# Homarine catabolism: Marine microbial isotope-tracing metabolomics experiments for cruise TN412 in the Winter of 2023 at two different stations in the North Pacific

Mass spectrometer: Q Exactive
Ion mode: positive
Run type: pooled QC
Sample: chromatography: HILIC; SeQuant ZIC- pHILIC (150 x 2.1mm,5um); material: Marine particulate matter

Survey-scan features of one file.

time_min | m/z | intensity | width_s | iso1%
19.72 | 95.050 | 3.0e5 | 7 | -
20.04 | 166.064 | 4.5e5 | 47 | -
20.13 | 122.006 | 3.7e5 | 68 | 4
20.24 | 83.061 | 4.4e5 | 31 | 6
20.27 | 139.018 | 1.5e6 | 513 | -
20.52 | 367.094 | 3.0e5 | 29 | -
20.93 | 122.006 | 3.5e5 | 33 | -
20.96 | 83.061 | 3.7e5 | 12 | -
21.06 | 83.061 | 3.8e5 | 17 | -
21.44 | 83.061 | 3.1e5 | 8 | 6
21.76 | 75.056 | 4.2e5 | 148 | -
21.87 | 98.072 | 4.0e5 | 236 | 4
21.91 | 114.092 | 5.4e5 | 433 | -
21.91 | 122.006 | 3.4e5 | 38 | -
22.18 | 95.050 | 3.0e5 | 7 | -
22.55 | 122.007 | 3.0e5 | 33 | -
22.74 | 73.077 | 5.1e5 | 4 | -
22.74 | 75.056 | 4.6e5 | 33 | -
22.74 | 98.072 | 3.7e5 | 7 | -
22.83 | 98.072 | 3.0e5 | 18 | -
22.96 | 95.050 | 3.6e5 | 19 | -
23.13 | 128.954 | 5.9e5 | 6 | -
23.16 | 95.050 | 4.3e5 | 15 | -
23.20 | 123.040 | 8.9e6 | 555 | 13
23.20 | 181.031 | 5.4e5 | 492 | -
23.25 | 155.982 | 4.4e5 | 125 | -
23.25 | 124.044 | 4.1e5 | 552 | -
23.27 | 141.051 | 2.4e6 | 551 | -
23.27 | 125.038 | 1.3e6 | 554 | -
23.28 | 143.048 | 3.6e5 | 550 | -
23.30 | 118.035 | 3.6e5 | 30 | -
23.31 | 166.046 | 4.9e5 | 96 | 14
23.31 | 84.012 | 3.0e5 | 45 | -
23.40 | 142.052 | 3.2e5 | 544 | 11
23.44 | 74.061 | 3.3e5 | 13 | -
23.73 | 158.015 | 3.4e5 | 97 | -
23.74 | 118.035 | 4.7e5 | 17 | -
23.76 | 74.061 | 5.3e5 | 16 | -
23.79 | 118.035 | 4.6e5 | 13 | -
23.90 | 98.072 | 3.8e5 | 21 | 5
